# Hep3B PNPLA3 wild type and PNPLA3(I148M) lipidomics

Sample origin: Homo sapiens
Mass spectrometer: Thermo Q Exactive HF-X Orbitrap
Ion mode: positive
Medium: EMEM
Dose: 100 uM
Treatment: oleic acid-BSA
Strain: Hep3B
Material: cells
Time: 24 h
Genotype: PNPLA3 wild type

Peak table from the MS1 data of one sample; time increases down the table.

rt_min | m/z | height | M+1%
11.74 | 762.4868 | 8.2e5 | -
11.75 | 816.5741 | 5.9e6 | 62
11.75 | 804.5531 | 4.0e6 | 60
11.75 | 1473.1601 | 2.4e6 | 71
11.75 | 690.5424 | 2.1e6 | 52
11.75 | 860.5400 | 1.6e6 | -
11.76 | 774.5429 | 6.1e6 | -
11.76 | 1511.1749 | 3.1e6 | 87
11.76 | 1485.1592 | 1.9e6 | 81
11.76 | 1565.1470 | 1.6e6 | 130
11.76 | 797.6504 | 1.5e6 | 50
11.76 | 1504.1342 | 1.4e6 | -
11.76 | 1478.1154 | 9.7e5 | -
11.78 | 615.5346 | 1.6e6 | -
11.78 | 892.5892 | 1.3e6 | -
11.78 | 1591.1622 | 1.0e6 | 95
11.78 | 726.2381 | 7.0e5 | -
11.79 | 1506.2201 | 8.0e6 | 86
11.79 | 759.6971 | 4.1e6 | -
11.79 | 313.2736 | 9.1e5 | -
11.79 | 615.4868 | 9.0e5 | -
11.79 | 1529.2039 | 7.7e5 | -
11.81 | 826.5588 | 4.0e6 | 70
11.81 | 751.6000 | 2.2e6 | -
11.81 | 760.7123 | 1.8e6 | -
11.81 | 1505.1331 | 1.2e6 | -
11.81 | 227.0701 | 1.2e6 | -
11.81 | 556.4411 | 8.7e5 | -
11.81 | 723.5966 | 7.8e5 | -
11.82 | 1537.1926 | 4.1e6 | 95
11.82 | 753.7160 | 2.2e6 | -
11.82 | 1502.1871 | 1.0e6 | -
11.82 | 837.6101 | 9.6e5 | -
11.82 | 1533.1545 | 8.6e5 | -
11.84 | 753.5490 | 4.9e6 | -
11.84 | 1499.1750 | 4.6e6 | 95
11.84 | 214.4676 | 2.0e6 | -
11.84 | 750.5808 | 1.1e6 | -
11.84 | 1569.1637 | 9.9e5 | -
11.84 | 765.1060 | 8.4e5 | -
11.85 | 791.5712 | 2.8e6 | -
11.85 | 1493.1336 | 1.1e6 | 72
11.85 | 605.5420 | 6.5e5 | -
11.87 | 1052.7087 | 5.0e6 | 55
11.87 | 1530.1485 | 2.3e6 | 76
11.87 | 740.6406 | 1.4e6 | -
11.87 | 1561.1876 | 1.1e6 | 103
11.87 | 843.5844 | 1.0e6 | -
11.87 | 538.5187 | 8.2e5 | -
11.87 | 302.7931 | 7.7e5 | -
11.88 | 830.5661 | 2.3e6 | -
11.88 | 752.5744 | 1.6e6 | -
11.88 | 861.6204 | 1.3e6 | -
11.88 | 520.5087 | 9.7e5 | -
11.88 | 788.5936 | 9.1e5 | -
11.88 | 779.1922 | 7.1e5 | -
11.88 | 786.5476 | 6.7e5 | -
11.89 | 1492.1322 | 1.4e6 | -
11.89 | 741.6321 | 6.1e5 | -
11.91 | 746.6473 | 2.4e6 | -
11.91 | 570.5466 | 2.0e6 | 35
11.91 | 1488.0982 | 1.3e6 | -
11.91 | 853.5779 | 1.2e6 | -
11.91 | 724.5135 | 6.8e5 | -
11.92 | 743.6046 | 1.8e6 | -
11.92 | 822.5398 | 1.1e6 | -
11.94 | 1526.1083 | 1.6e6 | -
11.94 | 1556.1648 | 1.3e6 | 87
11.94 | 710.5596 | 1.2e6 | -
11.94 | 828.6228 | 7.4e5 | -
11.94 | 685.2032 | 7.2e5 | -
11.94 | 1524.0972 | 7.1e5 | -
11.94 | 799.5449 | 6.6e5 | -
11.95 | 794.5934 | 3.9e6 | 52
11.95 | 777.5622 | 2.6e6 | -
11.95 | 831.5697 | 1.4e6 | -
11.95 | 1525.1934 | 9.3e5 | -
11.95 | 1564.2122 | 7.0e5 | -
11.95 | 617.5497 | 6.6e5 | -
11.97 | 367.3203 | 6.4e6 | 21
11.97 | 341.3048 | 4.2e6 | 23
11.97 | 818.6054 | 3.1e6 | 55
11.97 | 803.5786 | 3.1e6 | 55
11.97 | 1519.1468 | 2.1e6 | 90
11.97 | 852.5734 | 1.7e6 | -
11.97 | 1512.0940 | 1.5e6 | -
11.97 | 1518.1425 | 1.0e6 | -
11.97 | 765.5248 | 7.6e5 | -
11.97 | 868.5901 | 7.5e5 | -
11.97 | 803.8944 | 6.8e5 | -
11.97 | 778.9003 | 5.9e5 | -
11.97 | 788.5976 | 5.8e5 | -
11.98 | 766.5722 | 7.0e6 | 59
11.98 | 601.5185 | 3.9e6 | 51
11.98 | 1508.0684 | 1.5e6 | 107
11.98 | 807.6370 | 1.5e6 | -
11.98 | 563.5030 | 1.4e6 | 40
11.98 | 1550.1169 | 1.3e6 | 100
11.98 | 744.6077 | 8.7e5 | -
11.98 | 932.6198 | 8.6e5 | -
11.98 | 202.6467 | 5.5e5 | -
12.00 | 1655.1084 | 1.3e6 | 105
12.00 | 1525.0972 | 7.2e5 | -
12.00 | 632.5247 | 6.1e5 | -
12.00 | 1574.1168 | 5.7e5 | -
12.01 | 1532.0661 | 1.7e6 | 104
12.01 | 1513.1017 | 1.3e6 | 124
12.01 | 856.5814 | 7.6e5 | -
12.01 | 686.2015 | 6.0e5 | -
12.03 | 625.5187 | 6.6e6 | 46
12.03 | 833.5860 | 3.8e6 | -
12.03 | 911.5615 | 2.5e6 | 50
12.03 | 930.6054 | 2.2e6 | 59
12.03 | 1576.1330 | 1.5e6 | 107
12.03 | 654.5534 | 8.8e5 | -
12.03 | 854.6375 | 6.6e5 | -
12.04 | 818.5671 | 1.9e6 | 76
12.04 | 1521.1555 | 1.3e6 | 73
12.04 | 1558.0855 | 8.9e5 | 87
12.05 | 1540.1253 | 2.1e6 | 56
12.05 | 302.7938 | 6.0e5 | -
12.07 | 832.5824 | 6.8e6 | -
12.07 | 822.6004 | 6.1e6 | -
12.07 | 1536.0949 | 2.5e6 | 60
12.07 | 1515.1188 | 1.2e6 | -
12.07 | 746.6529 | 1.2e6 | -
12.07 | 1578.1470 | 1.2e6 | 72
12.07 | 753.6931 | 1.2e6 | -
12.07 | 651.5343 | 1.0e6 | -
12.07 | 1560.0985 | 1.0e6 | 85
12.07 | 1564.1237 | 5.7e5 | -
12.07 | 816.6210 | 5.7e5 | -
12.08 | 627.5342 | 7.5e6 | 40
12.08 | 692.5582 | 4.4e6 | -
12.08 | 790.5358 | 4.3e6 | 35
12.08 | 589.5187 | 2.2e6 | 48
12.08 | 848.5544 | 1.0e6 | -
12.08 | 584.4729 | 9.8e5 | -
12.08 | 752.5198 | 9.5e5 | -
12.08 | 1498.0822 | 9.1e5 | 80
12.08 | 615.4869 | 8.4e5 | -
12.11 | 792.5895 | 7.4e6 | 56
12.11 | 823.6033 | 3.5e6 | 30
12.11 | 717.5611 | 2.4e6 | -
12.11 | 784.5182 | 1.2e6 | -
12.11 | 810.5307 | 1.2e6 | -
12.13 | 850.5586 | 9.8e5 | -
12.13 | 672.5250 | 7.8e5 | -
12.13 | 1565.1313 | 7.2e5 | -
12.13 | 583.5114 | 6.9e5 | -
12.13 | 655.5647 | 5.5e5 | -
12.14 | 1124.9758 | 1.4e6 | -
12.14 | 1522.0776 | 1.0e6 | 85
12.14 | 730.6819 | 7.7e5 | -
12.14 | 582.5093 | 7.0e5 | -
12.14 | 1332.0788 | 6.2e5 | 120
12.16 | 713.6551 | 3.1e6 | 46
12.16 | 693.5617 | 1.8e6 | -
12.16 | 526.4312 | 1.6e6 | -
12.16 | 684.2025 | 1.4e6 | -
12.16 | 702.5359 | 1.3e6 | -
12.16 | 718.6455 | 1.1e6 | -
12.16 | 1306.0643 | 8.8e5 | 124
12.16 | 1344.0770 | 8.3e5 | 75
12.16 | 1527.1185 | 7.8e5 | 53
12.16 | 571.4607 | 6.8e5 | -
12.16 | 759.6969 | 5.5e5 | -
12.17 | 716.5580 | 5.6e6 | -
12.17 | 264.2683 | 5.0e6 | 23
12.17 | 613.5187 | 4.6e6 | 40
12.17 | 502.4980 | 4.6e6 | 44
12.17 | 576.4748 | 3.7e6 | 34
12.17 | 1076.0311 | 2.6e6 | 83
12.17 | 282.2789 | 1.6e6 | -
12.17 | 668.6169 | 1.3e6 | 35
12.17 | 1636.5297 | 9.9e5 | 65
12.17 | 1313.1079 | 9.1e5 | 82
12.17 | 1293.0512 | 7.5e5 | -
12.17 | 1508.0660 | 7.1e5 | 108
12.17 | 1082.0392 | 7.1e5 | -
12.17 | 639.5340 | 6.4e5 | -
12.17 | 468.3891 | 6.2e5 | -
12.17 | 790.5899 | 6.0e5 | -
12.17 | 1292.0493 | 5.7e5 | -
12.18 | 582.5564 | 4.0e6 | 40
12.18 | 890.6557 | 1.1e6 | -
12.18 | 556.4415 | 1.0e6 | -
12.18 | 1370.0951 | 5.5e5 | 95
12.20 | 1125.9798 | 1.1e6 | -
12.20 | 864.5750 | 1.1e6 | 67
12.20 | 1078.7244 | 8.0e5 | 75
12.21 | 776.5445 | 6.1e6 | 47
12.21 | 565.5187 | 1.1e6 | 37
12.21 | 693.6866 | 8.3e5 | 56
12.21 | 803.5651 | 5.6e5 | -
12.21 | 1568.0870 | 5.4e5 | -
12.23 | 886.6316 | 1.7e6 | 55
12.23 | 540.4468 | 1.0e6 | -
12.23 | 628.4992 | 9.3e5 | -
12.23 | 848.6185 | 8.2e5 | -
